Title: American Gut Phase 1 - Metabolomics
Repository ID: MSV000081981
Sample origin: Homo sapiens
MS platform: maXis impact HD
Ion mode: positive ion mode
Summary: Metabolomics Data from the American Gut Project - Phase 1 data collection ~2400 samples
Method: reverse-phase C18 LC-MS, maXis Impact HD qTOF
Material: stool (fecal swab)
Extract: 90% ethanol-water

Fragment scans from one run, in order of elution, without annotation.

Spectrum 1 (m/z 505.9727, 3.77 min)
mz 133.0856 intens 999; mz 89.0595 intens 801; mz 177.1137 intens 427; mz 124.0797 intens 426; mz 155.1005 intens 303; mz 199.1262 intens 285; mz 168.1052 intens 174; mz 146.0948 intens 162; mz 188.1058 intens 160; mz 166.0913 intens 155; mz 144.0784 intens 151; mz 221.1410 intens 138; mz 80.0548 intens 115; mz 87.0450 intens 108; mz 102.0675 intens 103; mz 265.1613 intens 101; mz 309.1891 intens 94; mz 393.2109 intens 82; mz 254.1463 intens 80; mz 210.1181 intens 77; mz 503.2791 intens 68; mz 415.2530 intens 66; mz 131.0701 intens 62; mz 239.1480 intens 54; mz 283.1697 intens 53; mz 164.1039 intens 52; mz 243.1494 intens 50; mz 190.1215 intens 49; mz 175.0942 intens 45; mz 244.0414 intens 43; mz 219.1261 intens 43

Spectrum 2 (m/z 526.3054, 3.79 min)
mz 133.0856 intens 999; mz 177.1125 intens 993; mz 89.0596 intens 986; mz 166.0910 intens 400; mz 221.1398 intens 316; mz 188.1031 intens 306; mz 144.0768 intens 277; mz 210.1172 intens 264; mz 146.0941 intens 230; mz 124.0817 intens 227; mz 254.1425 intens 198; mz 102.0680 intens 179; mz 87.0452 intens 142; mz 115.0736 intens 137; mz 80.0563 intens 135; mz 367.2013 intens 114; mz 155.1015 intens 113; mz 276.1628 intens 113; mz 243.1235 intens 108; mz 520.9754 intens 102; mz 221.1105 intens 95; mz 385.8832 intens 95; mz 243.1527 intens 85; mz 301.8482 intens 85; mz 520.6349 intens 84; mz 236.1259 intens 81; mz 103.0406 intens 79; mz 224.7759 intens 76; mz 195.0873 intens 74; mz 265.1536 intens 74; mz 519.3010 intens 72; mz 408.1529 intens 71

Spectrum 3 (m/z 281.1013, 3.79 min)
mz 281.0993 intens 999; mz 221.0727 intens 183; mz 83.0145 intens 105; mz 193.9886 intens 94; mz 157.0858 intens 89; mz 209.1138 intens 86; mz 167.0152 intens 78; mz 221.0392 intens 78; mz 122.0296 intens 75; mz 161.0863 intens 70; mz 200.1336 intens 70; mz 79.0543 intens 67; mz 136.1142 intens 67; mz 117.0672 intens 64; mz 124.0986 intens 59; mz 194.9367 intens 59; mz 191.0773 intens 54; mz 91.0536 intens 51; mz 224.9767 intens 51; mz 234.0065 intens 51

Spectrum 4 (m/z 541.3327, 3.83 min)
mz 133.0853 intens 999; mz 89.0592 intens 866; mz 177.1149 intens 497; mz 221.1385 intens 425; mz 232.1282 intens 267; mz 155.1004 intens 254; mz 146.0937 intens 241; mz 215.1283 intens 205; mz 166.0898 intens 193; mz 144.0795 intens 170; mz 199.1231 intens 170; mz 124.0823 intens 156; mz 102.0689 intens 147; mz 188.1046 intens 126; mz 243.1515 intens 120; mz 254.1434 intens 114; mz 535.3043 intens 114; mz 276.1613 intens 112; mz 309.1989 intens 112; mz 207.7894 intens 96; mz 175.0932 intens 92; mz 266.1624 intens 90; mz 283.1711 intens 85; mz 409.6772 intens 80; mz 265.1598 intens 77; mz 87.0453 intens 69; mz 447.2395 intens 69; mz 391.1847 intens 68; mz 538.7972 intens 66; mz 144.0623 intens 63; mz 191.0949 intens 62; mz 212.1392 intens 62; mz 222.1390 intens 62

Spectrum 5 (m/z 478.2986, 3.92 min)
mz 478.3012 intens 999; mz 380.3328 intens 924; mz 398.3447 intens 313; mz 381.3344 intens 270; mz 382.3387 intens 134; mz 399.3407 intens 100; mz 133.0878 intens 90; mz 102.0707 intens 79; mz 144.0742 intens 79; mz 177.1108 intens 71; mz 359.1754 intens 63; mz 323.8511 intens 56; mz 439.2718 intens 56; mz 443.2303 intens 49; mz 391.2761 intens 48; mz 282.0872 intens 46; mz 376.0826 intens 45; mz 471.3019 intens 45; mz 80.0520 intens 42; mz 476.2815 intens 42; mz 89.0549 intens 41; mz 437.2466 intens 41; mz 254.1046 intens 40; mz 101.0562 intens 38; mz 157.0802 intens 38; mz 161.1187 intens 38; mz 166.0898 intens 38; mz 224.1504 intens 38; mz 459.1946 intens 38

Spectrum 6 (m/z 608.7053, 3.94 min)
mz 133.0844 intens 999; mz 89.0591 intens 942; mz 177.1135 intens 942; mz 221.1419 intens 435; mz 199.1270 intens 385; mz 146.0945 intens 326; mz 155.1008 intens 191; mz 243.1518 intens 191; mz 164.1038 intens 166; mz 102.0679 intens 156; mz 131.0715 intens 147; mz 320.1801 intens 147; mz 124.0810 intens 141; mz 606.3370 intens 141; mz 142.0879 intens 137; mz 87.0455 intens 128; mz 113.0583 intens 128; mz 441.2730 intens 128; mz 80.0547 intens 120; mz 309.1660 intens 107; mz 327.2041 intens 107; mz 591.3558 intens 105; mz 175.0987 intens 99; mz 265.1640 intens 97; mz 298.1746 intens 97; mz 430.2594 intens 97; mz 298.6795 intens 92; mz 168.1054 intens 90; mz 605.9953 intens 88; mz 283.1760 intens 86; mz 178.1629 intens 82; mz 288.1740 intens 76; mz 295.8777 intens 76; mz 156.0988 intens 74; mz 605.3419 intens 74; mz 219.1187 intens 72

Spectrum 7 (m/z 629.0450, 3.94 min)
mz 89.0593 intens 999; mz 133.0853 intens 764; mz 177.1125 intens 421; mz 221.1418 intens 227; mz 166.0889 intens 206; mz 144.0780 intens 163; mz 265.1669 intens 161; mz 87.0418 intens 155; mz 80.0543 intens 131; mz 243.1506 intens 127; mz 199.1232 intens 112; mz 103.0361 intens 110; mz 199.1008 intens 108; mz 107.0732 intens 104; mz 397.2067 intens 102; mz 190.1257 intens 100; mz 309.1790 intens 98; mz 232.1315 intens 92; mz 255.1555 intens 90; mz 227.1435 intens 88; mz 585.0382 intens 88; mz 441.2657 intens 84; mz 609.3434 intens 84; mz 386.2267 intens 80; mz 195.0895 intens 78; mz 263.1386 intens 78; mz 146.0831 intens 74; mz 522.2874 intens 74; mz 355.1317 intens 72; mz 598.6891 intens 72; mz 622.7166 intens 72; mz 147.0638 intens 69; mz 163.0304 intens 69; mz 266.1712 intens 69

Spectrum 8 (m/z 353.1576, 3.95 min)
mz 353.1602 intens 999; mz 351.1440 intens 469; mz 294.1385 intens 214; mz 93.0704 intens 123; mz 311.0254 intens 121; mz 203.0619 intens 102; mz 121.0980 intens 99; mz 351.2207 intens 96; mz 219.0407 intens 88; mz 255.2031 intens 85; mz 155.9748 intens 82; mz 271.1746 intens 80; mz 337.0125 intens 80; mz 209.1112 intens 71; mz 124.0912 intens 69; mz 270.8545 intens 69; mz 293.1405 intens 69; mz 285.8781 intens 66; mz 281.9865 intens 63; mz 94.0709 intens 60; mz 153.0201 intens 60; mz 208.9254 intens 60; mz 283.8883 intens 60; mz 168.2152 intens 58; mz 314.9900 intens 58; mz 153.1050 intens 55; mz 80.9510 intens 52; mz 233.1582 intens 52; mz 295.1459 intens 49; mz 195.9562 intens 47; mz 345.0790 intens 47

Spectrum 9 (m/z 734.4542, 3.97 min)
mz 734.4578 intens 999; mz 215.1294 intens 661; mz 259.1548 intens 481; mz 216.1302 intens 303; mz 717.4301 intens 228; mz 311.2141 intens 157; mz 732.9376 intens 153; mz 221.1374 intens 150; mz 458.7896 intens 150; mz 574.6886 intens 136; mz 636.0916 intens 136; mz 718.4457 intens 136; mz 133.0851 intens 133; mz 80.0539 intens 130; mz 136.1219 intens 130; mz 311.0268 intens 130; mz 613.3278 intens 130; mz 715.8488 intens 130; mz 449.0114 intens 126; mz 401.1624 intens 123; mz 732.6995 intens 123; mz 134.0854 intens 119; mz 303.1755 intens 119; mz 138.0910 intens 112; mz 177.1207 intens 112; mz 668.9920 intens 112; mz 278.1626 intens 109; mz 699.4198 intens 109; mz 717.3489 intens 109; mz 109.1026 intens 106; mz 204.1379 intens 106; mz 723.1716 intens 106; mz 209.1459 intens 102; mz 218.0302 intens 99; mz 409.1888 intens 99; mz 683.2011 intens 99

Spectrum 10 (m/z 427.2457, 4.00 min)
mz 427.2466 intens 999; mz 117.0892 intens 177; mz 425.2116 intens 160; mz 425.2692 intens 124; mz 271.0705 intens 121; mz 291.2152 intens 118; mz 268.8882 intens 107; mz 362.1641 intens 98; mz 134.8487 intens 87; mz 227.0716 intens 84; mz 271.1772 intens 84; mz 175.1368 intens 82; mz 109.0635 intens 79; mz 181.0379 intens 79; mz 233.1095 intens 76; mz 301.1274 intens 76; mz 251.1664 intens 73; mz 310.0935 intens 70; mz 407.3105 intens 70; mz 234.1829 intens 68; mz 240.0245 intens 68; mz 375.1060 intens 68; mz 335.0957 intens 65; mz 399.1803 intens 65; mz 406.2778 intens 65; mz 319.1950 intens 62; mz 301.1902 intens 59; mz 368.1763 intens 56; mz 381.0165 intens 56; mz 408.3026 intens 56; mz 424.4872 intens 56; mz 425.3037 intens 56; mz 280.9902 intens 53; mz 301.2215 intens 48; mz 424.2861 intens 48; mz 288.8724 intens 45

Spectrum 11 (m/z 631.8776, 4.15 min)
mz 177.1125 intens 999; mz 133.0857 intens 892; mz 89.0588 intens 808; mz 80.0551 intens 422; mz 210.1204 intens 258; mz 199.1326 intens 199; mz 175.0977 intens 177; mz 395.2220 intens 172; mz 178.1217 intens 148; mz 190.0986 intens 142; mz 280.9328 intens 126; mz 146.0930 intens 124; mz 223.1272 intens 124; mz 340.9625 intens 121; mz 626.3865 intens 118; mz 232.1331 intens 113; mz 265.1730 intens 113; mz 283.1413 intens 113; mz 144.0854 intens 110; mz 274.1824 intens 107; mz 221.1438 intens 105; mz 87.0428 intens 102; mz 243.1505 intens 102; mz 284.1816 intens 102; mz 302.1551 intens 102; mz 328.6899 intens 99; mz 460.7631 intens 97; mz 124.0811 intens 94; mz 235.1530 intens 94; mz 327.1989 intens 94; mz 611.8250 intens 94; mz 619.0013 intens 91; mz 212.1384 intens 89; mz 331.1859 intens 89; mz 618.2993 intens 89; mz 155.1001 intens 86

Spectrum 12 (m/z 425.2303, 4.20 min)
mz 425.2344 intens 999; mz 124.0860 intens 101; mz 95.0858 intens 86; mz 423.1542 intens 86; mz 400.9238 intens 81; mz 241.1556 intens 79; mz 141.1248 intens 77; mz 263.1347 intens 77; mz 133.0857 intens 75; mz 94.0735 intens 70; mz 284.9667 intens 68; mz 351.2160 intens 68; mz 115.0746 intens 66; mz 297.1699 intens 66; mz 268.1045 intens 64; mz 405.2255 intens 61; mz 143.1075 intens 59; mz 159.0878 intens 59; mz 159.1117 intens 59; mz 295.1555 intens 59; mz 250.1922 intens 55; mz 312.2002 intens 55; mz 332.1963 intens 55; mz 402.8919 intens 55; mz 177.1072 intens 53; mz 219.1376 intens 53; mz 223.0932 intens 53; mz 293.1293 intens 53; mz 178.0885 intens 48; mz 278.1518 intens 48; mz 334.2226 intens 48; mz 407.2801 intens 48; mz 211.1331 intens 46; mz 388.2513 intens 46; mz 95.9446 intens 42; mz 347.1169 intens 42

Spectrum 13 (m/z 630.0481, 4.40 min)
mz 177.1125 intens 999; mz 133.0854 intens 994; mz 89.0593 intens 970; mz 124.0813 intens 484; mz 188.1051 intens 370; mz 146.0952 intens 351; mz 221.1398 intens 327; mz 155.1013 intens 215; mz 393.2105 intens 189; mz 80.0543 intens 186; mz 199.1249 intens 184; mz 87.0428 intens 152; mz 102.0628 intens 152; mz 144.0790 intens 135; mz 166.0896 intens 131; mz 309.2000 intens 131; mz 193.1201 intens 121; mz 243.1551 intens 119; mz 415.2506 intens 109; mz 583.6371 intens 102; mz 168.1078 intens 99; mz 175.0980 intens 92; mz 195.1346 intens 92; mz 303.9175 intens 92; mz 627.2533 intens 92; mz 300.1745 intens 90; mz 324.1759 intens 90; mz 586.3336 intens 90; mz 282.1224 intens 87; mz 359.2118 intens 87; mz 127.0884 intens 85; mz 285.1213 intens 85; mz 212.1303 intens 80; mz 218.9764 intens 80; mz 350.7934 intens 80; mz 103.0743 intens 77

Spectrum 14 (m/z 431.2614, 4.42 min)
mz 431.2587 intens 999; mz 159.1257 intens 131; mz 291.0780 intens 125; mz 353.2259 intens 112; mz 170.1198 intens 100; mz 375.8305 intens 93; mz 395.2557 intens 90; mz 369.2196 intens 84; mz 89.0602 intens 81; mz 132.0094 intens 81; mz 153.0023 intens 81; mz 165.0492 intens 81; mz 367.2582 intens 81; mz 237.1031 intens 78; mz 84.0809 intens 72; mz 121.1010 intens 72; mz 185.1338 intens 72; mz 269.1544 intens 72; mz 359.6564 intens 72; mz 133.0660 intens 68; mz 163.1060 intens 68; mz 336.8993 intens 65; mz 283.1642 intens 62; mz 191.1061 intens 59; mz 387.2190 intens 59; mz 233.0652 intens 56; mz 295.8040 intens 56; mz 293.2170 intens 53; mz 355.1031 intens 53; mz 429.1992 intens 53; mz 215.1877 intens 50

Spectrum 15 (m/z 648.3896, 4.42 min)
mz 133.0867 intens 999; mz 177.1118 intens 504; mz 80.0537 intens 379; mz 89.0596 intens 335; mz 155.1014 intens 282; mz 221.1406 intens 231; mz 102.0668 intens 227; mz 124.0826 intens 215; mz 210.1164 intens 197; mz 146.0940 intens 176; mz 111.0740 intens 160; mz 593.3382 intens 141; mz 243.1548 intens 136; mz 117.0968 intens 132; mz 523.2660 intens 127; mz 340.6893 intens 125; mz 309.1926 intens 123; mz 178.1200 intens 113; mz 362.2352 intens 106; mz 645.8687 intens 106; mz 276.8167 intens 104; mz 288.1698 intens 99; mz 207.7872 intens 90; mz 168.1080 intens 88; mz 505.2704 intens 88; mz 164.1042 intens 86; mz 294.1943 intens 86; mz 463.2410 intens 86; mz 429.4683 intens 83; mz 549.9865 intens 81; mz 137.0474 intens 79; mz 180.1028 intens 79; mz 188.0998 intens 79; mz 221.1073 intens 79; mz 342.1948 intens 79; mz 186.1112 intens 76

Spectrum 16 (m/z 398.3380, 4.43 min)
mz 398.3407 intens 999; mz 396.3311 intens 70; mz 115.9582 intens 20; mz 317.0569 intens 17; mz 227.1738 intens 14; mz 362.0620 intens 14; mz 204.9737 intens 13; mz 267.9439 intens 13; mz 313.1180 intens 13; mz 244.8995 intens 13; mz 315.9871 intens 13; mz 355.7682 intens 13; mz 378.2166 intens 13; mz 133.9684 intens 12; mz 396.6863 intens 12; mz 151.9692 intens 11; mz 316.0525 intens 11; mz 318.0722 intens 11; mz 229.0681 intens 11; mz 223.1690 intens 10; mz 367.0130 intens 10; mz 383.0547 intens 10; mz 244.9301 intens 9; mz 253.1934 intens 9; mz 336.1436 intens 9; mz 339.1711 intens 9; mz 354.9326 intens 9; mz 133.0994 intens 9; mz 221.2148 intens 9; mz 396.1651 intens 9; mz 224.0165 intens 9; mz 376.9398 intens 9; mz 396.2151 intens 9; mz 149.0129 intens 8; mz 270.1303 intens 8; mz 300.1402 intens 8

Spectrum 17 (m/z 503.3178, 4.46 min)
mz 503.3173 intens 999; mz 173.1368 intens 166; mz 177.1172 intens 166; mz 124.0826 intens 140; mz 262.1584 intens 140; mz 321.1684 intens 140; mz 225.7735 intens 137; mz 241.0204 intens 137; mz 221.1423 intens 134; mz 461.0292 intens 131; mz 173.1079 intens 124; mz 232.0250 intens 121; mz 501.2177 intens 115; mz 437.0284 intens 112; mz 89.0591 intens 102; mz 221.9259 intens 102; mz 472.7346 intens 102; mz 485.3584 intens 102; mz 433.3189 intens 93; mz 500.1967 intens 93; mz 315.9720 intens 89; mz 231.1575 intens 86; mz 470.9939 intens 86; mz 313.9750 intens 83; mz 431.2241 intens 83; mz 467.3017 intens 83; mz 501.3687 intens 83; mz 183.1224 intens 80; mz 435.9684 intens 80; mz 132.9591 intens 77; mz 147.0839 intens 77; mz 241.1766 intens 77; mz 429.2968 intens 77; mz 81.0689 intens 73; mz 202.9794 intens 73; mz 271.2296 intens 73

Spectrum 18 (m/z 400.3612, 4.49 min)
mz 398.3410 intens 999; mz 400.3567 intens 246

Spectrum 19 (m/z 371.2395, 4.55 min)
mz 371.2410 intens 999; mz 369.2204 intens 166; mz 329.1893 intens 75; mz 360.2337 intens 70; mz 249.1461 intens 68; mz 79.0497 intens 66; mz 81.0297 intens 64; mz 237.1512 intens 64; mz 310.1629 intens 60; mz 117.0393 intens 57; mz 313.9326 intens 55; mz 99.0824 intens 53; mz 167.0128 intens 53; mz 326.0122 intens 53; mz 89.0571 intens 51; mz 177.1331 intens 51; mz 189.0547 intens 51; mz 275.1136 intens 49; mz 95.0468 intens 47; mz 238.0997 intens 47; mz 295.1126 intens 47; mz 297.1560 intens 47; mz 369.2825 intens 47; mz 126.0856 intens 45; mz 131.0876 intens 43; mz 173.1315 intens 43; mz 272.1505 intens 43; mz 286.1213 intens 43; mz 314.2682 intens 43; mz 331.9550 intens 40; mz 235.1336 intens 38; mz 223.9458 intens 36; mz 163.9741 intens 34

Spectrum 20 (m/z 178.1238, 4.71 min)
mz 178.1241 intens 999; mz 119.0514 intens 189; mz 108.9619 intens 78; mz 136.9370 intens 71; mz 91.0551 intens 68; mz 127.9785 intens 59; mz 163.0262 intens 50; mz 172.9769 intens 50

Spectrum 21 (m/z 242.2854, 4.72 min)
mz 242.2856 intens 999; mz 121.1017 intens 160; mz 163.1171 intens 86; mz 209.1899 intens 69; mz 184.2033 intens 66; mz 84.9581 intens 53; mz 240.1213 intens 53; mz 165.1666 intens 51; mz 155.0088 intens 46

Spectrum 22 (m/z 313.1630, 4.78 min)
mz 313.1620 intens 999; mz 279.2376 intens 149; mz 297.2479 intens 129; mz 224.0935 intens 121; mz 296.1718 intens 101; mz 311.1832 intens 98; mz 158.1143 intens 95; mz 130.0004 intens 93; mz 225.1450 intens 87; mz 112.8999 intens 84; mz 174.9502 intens 84; mz 109.1059 intens 79; mz 179.1429 intens 73; mz 185.0556 intens 73; mz 105.0690 intens 70; mz 254.1888 intens 67; mz 294.1180 intens 67; mz 149.9426 intens 62; mz 268.1006 intens 62; mz 293.1707 intens 59; mz 95.0870 intens 53; mz 288.1250 intens 53; mz 209.1543 intens 51; mz 245.9565 intens 51

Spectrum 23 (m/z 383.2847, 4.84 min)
mz 171.1387 intens 999; mz 172.1410 intens 177; mz 365.2541 intens 110

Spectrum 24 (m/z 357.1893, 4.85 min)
mz 357.1892 intens 999; mz 355.2587 intens 116; mz 145.1082 intens 54; mz 105.0708 intens 52; mz 337.2550 intens 52; mz 299.1719 intens 49; mz 332.3473 intens 47; mz 218.1999 intens 43; mz 294.0931 intens 43; mz 355.1781 intens 43; mz 175.9976 intens 41; mz 81.0671 intens 37; mz 281.1733 intens 37; mz 171.1355 intens 35; mz 189.1647 intens 35; mz 268.9321 intens 35; mz 231.0644 intens 33; mz 159.1051 intens 31; mz 211.1701 intens 28; mz 311.9860 intens 27; mz 228.1868 intens 26; mz 296.0942 intens 26; mz 254.2427 intens 23; mz 107.0836 intens 22; mz 339.2201 intens 22; mz 143.0802 intens 21; mz 238.0485 intens 21; mz 253.1944 intens 21; mz 338.2082 intens 21; mz 203.1407 intens 20; mz 293.1903 intens 20

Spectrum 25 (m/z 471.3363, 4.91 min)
mz 171.1386 intens 999; mz 453.3061 intens 196; mz 172.1418 intens 92; mz 471.3385 intens 50

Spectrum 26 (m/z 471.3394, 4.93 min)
mz 171.1383 intens 999; mz 453.3044 intens 212; mz 172.1457 intens 70; mz 454.3066 intens 46; mz 469.2331 intens 42

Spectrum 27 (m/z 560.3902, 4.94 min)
mz 171.1385 intens 999; mz 558.3846 intens 427; mz 541.3572 intens 210; mz 172.1413 intens 122; mz 542.3604 intens 56; mz 133.0858 intens 54; mz 89.0589 intens 50

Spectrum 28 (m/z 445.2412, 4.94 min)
mz 445.2366 intens 999; mz 319.1314 intens 127; mz 261.1241 intens 107; mz 109.0998 intens 88; mz 392.1656 intens 78; mz 117.0705 intens 76; mz 250.1746 intens 72; mz 375.2672 intens 72; mz 237.1689 intens 70; mz 399.1901 intens 66; mz 393.2845 intens 62; mz 171.1355 intens 60; mz 110.0699 intens 58; mz 227.1431 intens 56; mz 429.3097 intens 56; mz 154.0826 intens 53; mz 273.1089 intens 53; mz 144.0735 intens 51; mz 375.1755 intens 51; mz 387.2051 intens 51; mz 151.1115 intens 49; mz 388.2541 intens 49; mz 429.2453 intens 49; mz 163.1510 intens 47; mz 280.1596 intens 47; mz 387.2319 intens 47; mz 429.2822 intens 47; mz 439.1584 intens 47; mz 407.3146 intens 45; mz 405.0096 intens 43; mz 149.1322 intens 41; mz 157.0831 intens 41; mz 157.1034 intens 41; mz 174.0970 intens 41; mz 251.1608 intens 41; mz 286.1947 intens 41

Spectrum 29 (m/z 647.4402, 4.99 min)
mz 171.1387 intens 999; mz 647.4405 intens 261; mz 629.4092 intens 137; mz 133.0868 intens 94; mz 172.1417 intens 93; mz 630.4139 intens 61; mz 89.0594 intens 48

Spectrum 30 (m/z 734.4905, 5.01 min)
mz 171.1391 intens 999; mz 734.4896 intens 899; mz 172.1418 intens 160; mz 717.4675 intens 118; mz 89.0591 intens 116; mz 133.0855 intens 71; mz 343.1303 intens 59; mz 215.1708 intens 46; mz 175.0959 intens 42

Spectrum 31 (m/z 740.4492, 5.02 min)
mz 740.4501 intens 999; mz 595.3217 intens 62; mz 596.3291 intens 46; mz 738.4442 intens 39; mz 353.2342 intens 34; mz 413.2638 intens 32; mz 677.1376 intens 28; mz 177.1627 intens 25; mz 333.2662 intens 25; mz 171.1423 intens 24; mz 684.7344 intens 24; mz 737.4323 intens 24; mz 577.3488 intens 24; mz 733.2949 intens 24; mz 169.1019 intens 23; mz 445.2018 intens 23; mz 738.3405 intens 22; mz 151.0725 intens 21; mz 187.1502 intens 21; mz 315.1749 intens 21; mz 347.2025 intens 21; mz 133.0848 intens 21; mz 457.8880 intens 21; mz 176.0553 intens 20; mz 355.2440 intens 20; mz 224.0952 intens 19; mz 415.2883 intens 19; mz 344.1346 intens 19; mz 397.1148 intens 19; mz 733.2442 intens 19; mz 141.0728 intens 18; mz 149.1312 intens 18; mz 627.8461 intens 18; mz 330.0786 intens 17; mz 367.2154 intens 17; mz 539.1299 intens 17

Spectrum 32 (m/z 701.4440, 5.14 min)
mz 389.2667 intens 999; mz 353.2507 intens 294; mz 371.2577 intens 287; mz 390.2731 intens 216; mz 335.2336 intens 122; mz 372.2711 intens 98; mz 407.2934 intens 68; mz 406.2997 intens 56; mz 185.1368 intens 56; mz 135.1190 intens 52; mz 325.2501 intens 51; mz 195.1107 intens 48; mz 533.2552 intens 48; mz 411.2481 intens 43; mz 147.1190 intens 42; mz 265.2021 intens 42

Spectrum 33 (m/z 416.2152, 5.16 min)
mz 119.0857 intens 999; mz 120.0887 intens 124; mz 135.0819 intens 106

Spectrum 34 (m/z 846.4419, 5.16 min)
mz 415.2136 intens 999; mz 119.0871 intens 668; mz 432.2365 intens 525; mz 416.2194 intens 393; mz 433.2443 intens 317; mz 437.1914 intens 261; mz 135.0800 intens 228; mz 281.1418 intens 108; mz 843.3466 intens 83; mz 728.9612 intens 64; mz 129.0630 intens 55; mz 365.1552 intens 55; mz 417.2200 intens 53; mz 249.1013 intens 52; mz 775.2418 intens 52; mz 454.1993 intens 50; mz 596.3965 intens 50; mz 661.3942 intens 50; mz 786.4005 intens 50; mz 209.1290 intens 46; mz 129.0466 intens 44; mz 807.3342 intens 44; mz 270.0371 intens 42; mz 380.8683 intens 42; mz 438.1884 intens 42; mz 427.1968 intens 41; mz 711.2410 intens 41

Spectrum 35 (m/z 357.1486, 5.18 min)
mz 357.1474 intens 999; mz 355.2060 intens 109; mz 333.2058 intens 80; mz 332.1929 intens 72; mz 283.1675 intens 64; mz 310.0163 intens 64; mz 298.0371 intens 60; mz 323.2322 intens 60; mz 133.1003 intens 57; mz 314.1824 intens 57; mz 341.2462 intens 57; mz 86.1104 intens 51; mz 153.1224 intens 45; mz 168.0715 intens 45; mz 316.6595 intens 45; mz 159.0841 intens 43; mz 183.1727 intens 43; mz 157.0656 intens 41; mz 157.1016 intens 39; mz 275.1950 intens 39; mz 331.1921 intens 37

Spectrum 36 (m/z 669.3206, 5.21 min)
mz 357.1510 intens 999; mz 358.1498 intens 226; mz 571.3369 intens 135; mz 102.0682 intens 78; mz 489.3315 intens 73; mz 669.3210 intens 70; mz 589.3508 intens 58; mz 343.1338 intens 56; mz 133.1047 intens 53; mz 166.1191 intens 53; mz 201.0770 intens 53; mz 558.2740 intens 53; mz 335.1591 intens 52; mz 571.2845 intens 50; mz 189.0779 intens 49; mz 518.7974 intens 49; mz 357.3969 intens 48; mz 371.2097 intens 48; mz 565.6372 intens 46; mz 393.1730 intens 45; mz 519.6796 intens 45; mz 232.8182 intens 44; mz 133.0849 intens 41

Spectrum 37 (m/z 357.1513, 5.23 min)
mz 357.1481 intens 999; mz 355.2461 intens 130; mz 332.2022 intens 90; mz 175.1497 intens 80; mz 319.2672 intens 67; mz 208.0965 intens 55; mz 275.2093 intens 55; mz 237.1502 intens 54; mz 267.0901 intens 54; mz 346.2426 intens 52; mz 141.0002 intens 50; mz 233.1914 intens 50; mz 303.1669 intens 46; mz 314.1700 intens 46; mz 264.2390 intens 44; mz 339.2465 intens 42; mz 314.2153 intens 38; mz 332.3105 intens 34; mz 323.3039 intens 33; mz 355.1997 intens 33; mz 315.1886 intens 31

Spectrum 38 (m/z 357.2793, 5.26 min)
mz 357.2823 intens 999; mz 193.1270 intens 111; mz 195.1385 intens 111; mz 163.1458 intens 101; mz 203.1793 intens 91; mz 216.1802 intens 83; mz 247.1701 intens 83; mz 187.1535 intens 79; mz 301.2156 intens 76; mz 109.1007 intens 74; mz 201.1658 intens 74; mz 215.1884 intens 72; mz 243.2185 intens 71; mz 355.2462 intens 69; mz 121.1036 intens 57; mz 209.2275 intens 57; mz 313.1797 intens 57; mz 99.0438 intens 49; mz 297.2520 intens 49; mz 176.1512 intens 47; mz 219.1240 intens 47; mz 332.1973 intens 47; mz 159.1158 intens 44; mz 261.1853 intens 44; mz 145.0988 intens 40; mz 272.1383 intens 40; mz 334.1887 intens 40; mz 83.0876 intens 39; mz 147.1168 intens 39; mz 149.0978 intens 39; mz 149.1299 intens 39; mz 258.2237 intens 39; mz 314.7655 intens 39; mz 339.2910 intens 39; mz 119.0891 intens 37; mz 133.0984 intens 37

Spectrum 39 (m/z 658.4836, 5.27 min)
mz 117.0905 intens 999; mz 175.1322 intens 559; mz 233.1770 intens 527; mz 483.3477 intens 188; mz 658.4774 intens 164; mz 656.3240 intens 152; mz 655.2979 intens 139; mz 291.2071 intens 122; mz 407.2944 intens 114; mz 107.0376 intens 99; mz 465.3434 intens 91; mz 177.1142 intens 84; mz 211.0713 intens 72; mz 115.0736 intens 70; mz 251.1913 intens 65; mz 283.1954 intens 65; mz 378.1577 intens 65; mz 157.1232 intens 63; mz 466.3381 intens 63; mz 651.3850 intens 63; mz 118.0980 intens 61; mz 367.1629 intens 61; mz 475.2477 intens 61; mz 655.4154 intens 61; mz 253.1389 intens 59; mz 386.1864 intens 59; mz 415.2010 intens 59; mz 135.0999 intens 57; mz 413.2443 intens 57; mz 655.3674 intens 57; mz 143.1114 intens 55; mz 303.1708 intens 55; mz 309.2951 intens 55; mz 310.2344 intens 55; mz 317.0802 intens 55; mz 324.1868 intens 53

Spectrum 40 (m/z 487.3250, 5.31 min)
mz 487.3254 intens 999; mz 175.1493 intens 170; mz 383.1074 intens 170; mz 193.1618 intens 160; mz 247.1709 intens 158; mz 427.2296 intens 155; mz 413.2435 intens 135; mz 293.2091 intens 112; mz 485.2994 intens 112; mz 426.1351 intens 107; mz 445.1536 intens 102; mz 151.0254 intens 99; mz 421.1432 intens 99; mz 444.1544 intens 99; mz 335.0224 intens 97; mz 187.1552 intens 92; mz 419.1717 intens 92; mz 121.1017 intens 86; mz 437.2003 intens 86; mz 116.0603 intens 84; mz 163.1162 intens 84; mz 354.0683 intens 84; mz 422.1343 intens 84; mz 133.0834 intens 81; mz 294.1742 intens 81; mz 155.1003 intens 79; mz 135.1183 intens 76; mz 444.3345 intens 76; mz 147.1128 intens 74; mz 173.0145 intens 74; mz 313.2751 intens 74; mz 351.2202 intens 74; mz 424.2517 intens 74; mz 415.3045 intens 71; mz 173.1351 intens 69; mz 433.2629 intens 69
